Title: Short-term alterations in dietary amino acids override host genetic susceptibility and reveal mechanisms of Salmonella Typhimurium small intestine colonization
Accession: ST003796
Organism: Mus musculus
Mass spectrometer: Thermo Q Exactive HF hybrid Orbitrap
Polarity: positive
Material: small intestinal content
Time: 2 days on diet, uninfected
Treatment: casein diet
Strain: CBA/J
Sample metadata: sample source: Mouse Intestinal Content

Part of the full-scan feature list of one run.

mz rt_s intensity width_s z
473.3083 492 1.7e6 6 -
319.1612 492 9.5e5 7 -
290.1346 492 6.6e5 5 1
521.3081 492 6.0e5 6 -
435.2582 492 1.1e6 4 2
558.2870 492 8.1e5 7 2
509.2723 492 1.6e6 5 -
390.2135 492 8.2e5 5 1
522.2418 492 7.9e5 5 2
692.3725 492 3.6e6 6 1
346.6899 492 1.3e6 5 -
642.3511 492 1.3e6 4 2
869.5088 493 1.2e6 6 1
744.3651 493 6.9e5 4 2
360.1917 493 1.1e6 5 -
719.3754 493 9.9e5 5 1
716.3208 493 7.1e5 5 1
405.1980 493 3.0e6 5 1
345.1768 494 8.3e5 8 -
501.1940 494 2.5e6 5 -
334.6627 494 1.0e6 6 2
784.3160 494 7.7e5 5 2
460.3128 495 1.1e6 11 -
431.2038 495 1.0e6 6 -
377.2216 495 5.8e5 10 1
678.3819 495 1.1e6 6 1
668.3184 496 8.6e5 5 1
446.2972 496 8.5e5 6 1
690.3816 496 6.0e5 4 2
488.3081 496 1.3e6 5 1
664.3336 496 6.4e5 5 1
545.3042 496 5.4e5 5 1
198.0527 497 8.1e5 5 -
431.1191 497 7.9e5 4 1
389.2506 497 7.6e5 6 1
180.0867 497 3.6e6 5 1
532.2879 497 3.3e6 4 1
347.1561 497 1.4e6 5 1
425.7664 497 8.0e5 5 -
260.1242 497 6.0e5 8 -
162.0762 497 1.9e6 7 -
414.2710 498 1.8e6 8 1
617.3616 498 1.8e6 4 1
516.3142 498 1.4e6 5 1
434.2397 498 8.5e5 5 1
501.3145 498 6.0e5 5 -
416.2866 498 9.9e5 5 1
375.1873 499 1.5e6 5 1
577.2828 499 9.8e5 4 1
301.1506 499 9.0e5 8 -
699.3858 499 8.6e5 8 -
219.1340 499 1.6e6 5 -
383.2036 499 7.7e5 8 -
458.2972 499 6.2e5 8 -
585.3355 499 5.5e5 6 -
639.3810 500 5.4e5 6 -
306.1295 500 1.3e6 5 -
791.9251 500 5.6e5 4 2
474.2923 501 1.3e6 5 1
541.1556 501 5.6e5 5 1
177.0871 501 2.4e6 8 -
402.2711 501 1.7e6 8 -
371.2401 501 1.5e6 8 -
586.3379 501 6.0e5 4 2
487.3238 501 5.8e5 13 -
408.2076 501 5.4e5 8 -
388.1825 501 2.8e6 4 1
205.0820 501 2.5e6 6 1
410.1645 501 1.3e6 5 1
901.4985 501 7.7e5 5 1
402.1878 501 6.3e5 5 2
639.0468 501 6.2e5 5 1
249.1081 501 2.4e6 5 -
501.3394 501 9.7e5 8 1
572.7959 501 8.6e5 6 2
613.3430 502 8.8e5 5 2
231.0976 502 3.3e6 6 1
340.1979 502 1.9e6 7 1
531.3501 503 7.3e5 8 -
277.1031 503 3.4e6 6 1
564.3344 503 1.5e6 8 2
708.8822 503 1.1e6 5 -
320.1452 503 7.6e5 6 1
585.2813 503 6.1e5 5 1
870.8908 503 8.9e5 7 2
259.0925 503 7.2e5 6 -
579.3169 503 1.1e6 5 -
351.2026 503 9.0e5 5 -
365.2183 503 7.4e5 4 1
355.2161 503 6.5e5 5 -
409.2444 504 1.4e6 7 -
314.6742 504 8.3e5 6 2
709.3833 504 9.0e5 7 2
354.2135 505 1.9e6 5 -
558.3610 505 2.4e6 5 1
403.1936 505 2.3e6 5 1
428.2867 505 1.2e6 12 1
627.3823 505 6.4e5 5 -
397.2194 505 1.4e6 6 1
151.6257 505 1.7e6 5 2
325.1128 505 7.4e5 8 -
333.1404 506 1.1e6 6 1
432.2089 506 5.8e5 5 1
473.3082 506 1.6e6 6 1
527.2642 506 8.3e5 4 -
235.0925 506 8.2e5 4 -
589.3555 507 2.2e6 5 1
474.2671 507 1.9e6 5 1
403.2299 507 1.6e6 5 -
561.8665 507 6.4e5 5 -
230.1136 507 6.4e5 4 -
282.1183 507 6.0e5 7 -
584.3766 507 5.7e5 6 1
389.2393 507 2.2e6 11 1
332.1451 507 1.2e6 7 1
391.1821 507 6.1e5 6 -
560.8636 507 3.1e6 5 2
925.4791 507 1.2e6 4 3
365.1054 507 1.6e6 7 1
659.3357 507 1.0e6 11 1
692.8949 507 7.8e5 5 2
252.1077 507 7.8e5 8 -
600.3712 507 7.1e5 3 1
234.0972 507 6.5e5 9 -
480.2815 508 2.3e6 6 3
187.0714 508 1.3e6 9 -
898.4637 508 7.2e5 5 3
641.3669 508 1.2e6 6 2
186.0874 508 9.7e5 4 -
480.9502 508 7.7e5 6 -
116.0341 508 3.7e6 6 -
278.1346 508 1.5e6 7 1
287.1348 508 7.3e5 6 -
332.1562 508 6.3e5 4 -
348.1400 509 3.2e6 5 -
363.1871 509 2.4e6 4 1
74.0236 509 2.4e6 6 -
356.1926 509 1.7e6 6 1
319.1610 509 1.1e6 6 1
361.1715 509 8.6e5 7 1
580.3193 509 5.6e5 11 1
322.1607 509 1.1e6 4 1
937.3715 509 5.6e5 5 -
533.3293 510 5.7e5 5 1
388.2552 510 1.2e6 8 1
589.3091 510 7.3e5 4 1
312.1664 511 6.5e5 10 1
722.3200 511 5.5e5 4 1
558.2703 511 5.5e5 5 1
389.2505 511 1.5e6 5 1
674.3627 511 5.4e5 4 2
488.2826 511 1.7e6 4 1
494.2607 511 5.6e5 5 -
345.2244 512 1.4e6 5 1
254.1498 512 1.3e6 5 1
602.3621 512 7.2e5 4 1
825.4254 512 2.4e6 5 -
287.1171 512 1.3e6 5 1
826.0940 512 1.1e6 4 -
446.2971 512 1.0e6 4 -
486.3034 512 8.7e5 5 -
548.2826 512 8.6e5 4 1
646.3336 512 6.5e5 6 1
520.8393 512 3.0e6 5 2
323.6706 512 6.6e5 6 -
205.0820 512 5.3e5 5 -
343.2339 512 2.1e6 8 -
856.4883 512 1.1e6 5 -
398.2033 512 6.3e5 6 -
658.8744 512 5.6e5 4 2
825.0910 513 1.6e6 5 -
825.7598 513 1.5e6 4 -
458.2971 513 1.3e6 8 1
428.7480 513 1.2e6 4 2
457.2403 513 5.4e5 6 -
432.2276 513 5.4e5 5 -
326.1821 513 1.6e6 8 -
384.1876 513 2.4e6 6 1
440.2272 513 1.3e6 6 -
306.1294 513 8.2e5 6 1
571.3197 513 6.4e5 6 -
163.0714 514 1.7e6 5 -
455.2247 514 6.6e5 8 -
568.8009 514 1.1e6 6 2
306.1593 514 3.0e6 5 -
462.2193 514 2.5e6 5 1
383.2035 514 1.1e6 6 -
144.6178 514 7.7e5 5 -
600.3359 514 6.0e5 6 2
334.1243 514 5.6e5 6 -
278.1532 514 2.6e6 5 1
666.3435 514 1.2e6 4 2
464.2483 514 9.8e5 6 2
471.2926 514 8.9e5 7 -
529.3344 514 6.6e5 7 1
980.9584 514 5.7e5 8 -
401.7370 515 3.0e6 5 1
585.3297 515 2.9e6 5 1
288.2281 515 2.6e6 5 1
517.3112 515 2.6e6 6 2
802.4665 515 2.2e6 4 1
472.2766 515 7.3e5 6 -
490.2871 515 7.2e5 5 1
554.3081 515 6.9e5 5 2
604.3664 515 7.4e5 5 1
207.0976 515 3.5e6 5 -
434.1869 515 7.9e5 5 1
428.2615 515 7.3e5 6 -
585.8312 515 1.6e6 6 -
402.2387 515 1.3e6 5 2
730.3838 516 9.4e5 5 -
446.2609 516 2.0e6 6 1
912.4509 516 1.0e6 5 2
729.8821 517 1.2e6 6 -
347.2288 517 3.9e6 5 1
389.2393 517 3.1e6 5 1
862.7799 517 6.0e5 6 1
639.3095 517 5.4e5 7 1
799.0237 517 1.6e6 6 -
331.1611 517 1.1e6 9 -
863.4483 517 5.5e5 5 -
798.6896 518 3.7e6 6 -
451.2299 518 2.1e6 4 1
991.4598 518 1.5e6 5 2
235.0925 518 1.3e6 5 -
488.3079 518 8.3e5 4 1
799.3578 518 6.2e5 5 -
617.3042 518 8.3e5 4 -
863.1143 518 7.1e5 5 1
652.8169 518 5.7e5 5 -
248.1241 518 1.6e6 5 1
190.0823 518 1.1e6 5 -
263.0874 518 5.8e5 5 -
216.0980 518 5.7e5 5 -
745.4401 519 7.7e5 5 1
375.2350 519 3.7e6 5 1
599.2909 519 2.5e6 5 2
332.1563 519 1.7e6 5 1
418.2659 519 1.7e6 5 1
617.3616 519 8.5e5 4 -
433.7219 519 6.3e5 5 2
573.7947 519 6.1e5 4 2
204.0980 519 1.7e6 4 -
591.2733 519 1.6e6 4 1
491.2459 519 6.6e5 5 1
388.2553 519 2.1e6 6 -
170.0924 519 9.2e5 9 -
446.2971 519 7.9e5 5 1
374.2397 520 3.6e6 5 1
349.1903 520 8.4e5 5 -
474.2923 520 7.6e5 7 1
745.9415 520 6.3e5 4 -
402.2459 520 1.6e6 6 1
361.2444 521 3.2e6 5 1
592.3122 521 3.2e6 4 1
402.2710 521 2.9e6 4 1
460.2765 521 1.8e6 5 -
319.1400 521 1.2e6 4 -
444.2816 521 9.7e5 7 1
599.8374 521 6.7e5 5 -
340.1979 521 6.2e5 4 1
513.3144 521 5.8e5 9 1
262.1034 521 2.1e6 6 1
543.3248 521 1.5e6 6 1
489.2303 522 7.4e5 5 1
272.1660 522 6.8e5 5 2
319.1611 522 5.8e5 6 1
369.2495 522 1.3e6 6 1
185.1286 522 1.2e6 6 -
581.3293 522 1.2e6 5 1
345.2243 523 8.9e5 5 1
356.1927 523 2.5e6 7 1
357.2494 523 2.3e6 7 1
189.1346 523 2.4e6 5 -
179.1285 524 2.3e6 6 2
161.1285 524 3.1e6 5 1
417.2454 524 1.5e6 5 1
176.1478 524 2.8e6 2 -
404.2502 524 8.2e5 5 1
802.7933 524 5.7e5 6 3
188.1394 524 7.7e5 5 -
432.2816 524 7.6e5 8 1
432.2452 524 6.8e5 6 1
331.2086 525 1.3e6 5 -
409.2444 525 8.2e5 4 1
143.1180 525 5.5e5 6 -
423.2236 525 1.5e6 5 1
130.0863 525 9.5e5 9 -
84.0812 525 5.8e5 10 -
278.1532 525 4.0e6 5 1
351.1760 525 3.5e6 23 -
126.0913 525 8.4e5 5 -
846.3939 527 8.5e5 5 2
445.2768 527 7.9e5 6 -
570.7800 527 5.9e5 4 1
566.2567 527 1.0e6 5 2
717.3562 527 5.4e5 4 1
693.8902 527 1.0e6 4 2
499.2985 527 8.9e5 7 1
352.1793 527 5.7e5 23 -
484.2513 527 7.9e5 6 -
276.1190 528 3.1e6 5 1
235.0925 528 1.2e6 5 -
468.7485 528 5.4e5 5 2
163.0714 528 1.6e6 5 1
204.0980 528 2.7e6 5 1
217.0820 528 6.8e5 6 -
308.0909 528 2.0e6 5 1
542.2568 528 9.2e5 5 1
518.2823 528 5.3e5 6 1
326.1821 529 1.7e6 5 1
286.1761 529 6.0e5 5 2
620.8160 529 5.5e5 7 -
571.3449 529 2.9e6 5 1
308.0640 529 8.9e5 8 -
563.8087 529 8.8e5 5 -
347.2287 529 3.4e6 5 -
331.2338 529 1.9e6 5 -
312.1664 529 8.0e5 11 -
528.7555 529 7.2e5 5 -
528.2544 530 2.6e6 5 -
112.0504 530 8.2e5 9 -
620.3149 530 7.3e5 7 -
205.0820 530 2.4e6 5 -
564.3134 530 1.2e6 6 1
414.2708 530 7.3e5 9 1
436.2036 530 5.9e5 5 -
650.8403 531 9.9e5 5 2
249.1080 532 1.3e6 5 1
185.1159 532 7.0e5 10 -
490.2869 532 6.3e5 6 1
556.2360 532 2.9e6 4 1
234.1084 532 1.6e6 5 1
812.4541 532 8.9e5 4 3
305.1454 532 8.2e5 10 1
653.3500 532 7.5e5 5 1
493.2767 532 7.3e5 5 1
221.0768 532 6.2e5 5 -
369.2243 532 5.9e5 10 1
292.1137 532 5.8e5 9 -
347.1559 532 2.2e6 5 -
434.2243 532 1.9e6 6 -
506.2458 532 7.6e5 5 1
275.1348 533 3.2e6 4 -
263.0873 533 1.2e6 5 1
459.2922 533 8.7e5 7 -
572.7956 533 5.7e5 4 -
389.2392 533 3.1e6 5 1
789.3588 533 9.2e5 5 2
813.1228 533 6.9e5 4 -
988.5489 533 6.2e5 4 1
259.1400 533 5.6e5 5 -
306.1294 534 7.5e5 8 -
472.2876 534 1.7e6 9 1
383.2034 534 1.5e6 6 1
349.1901 534 1.1e6 5 1
659.3684 534 1.1e6 5 3
827.4614 534 8.0e5 5 -
309.1290 534 7.8e5 17 -
418.2658 534 3.6e6 6 -
310.1759 534 2.9e6 6 1
406.1454 534 2.1e6 5 -
457.2402 534 1.5e6 5 1
513.7769 534 9.8e5 5 2
264.1189 534 8.5e5 6 -
533.2748 534 5.8e5 8 -
742.9062 534 7.9e5 5 2
400.7403 535 1.1e6 5 2
419.2691 535 6.9e5 7 -
248.0876 535 6.3e5 5 -
729.4250 535 5.3e5 6 1
253.1294 536 3.4e6 11 1
632.8631 536 1.0e6 5 2
747.8602 536 8.6e5 4 -
304.2058 536 7.1e5 5 -
425.2391 536 9.3e5 7 1
266.1604 536 6.9e5 4 2
854.1014 537 1.1e6 4 3
518.2820 537 8.0e5 5 1
334.1242 537 7.6e5 5 -
662.3794 537 6.5e5 7 2
450.2378 537 6.5e5 6 1
319.1246 537 5.4e5 13 -
632.3616 537 1.4e6 5 -
445.2767 537 1.4e6 6 1
747.3588 537 9.9e5 5 1
335.1744 537 8.4e5 5 1
531.2889 537 7.3e5 6 1
600.3348 537 6.8e5 5 -
752.3979 537 6.2e5 4 1
417.2704 537 9.9e5 5 1
472.2949 537 8.9e5 5 2
586.8532 537 7.6e5 4 2
389.1664 537 6.5e5 4 1
331.2086 537 6.1e5 7 1
375.2348 538 2.5e6 5 1
519.3136 538 7.5e5 6 1
191.0662 538 6.4e5 5 -
617.3195 538 6.0e5 5 2
389.6898 538 2.2e6 6 2
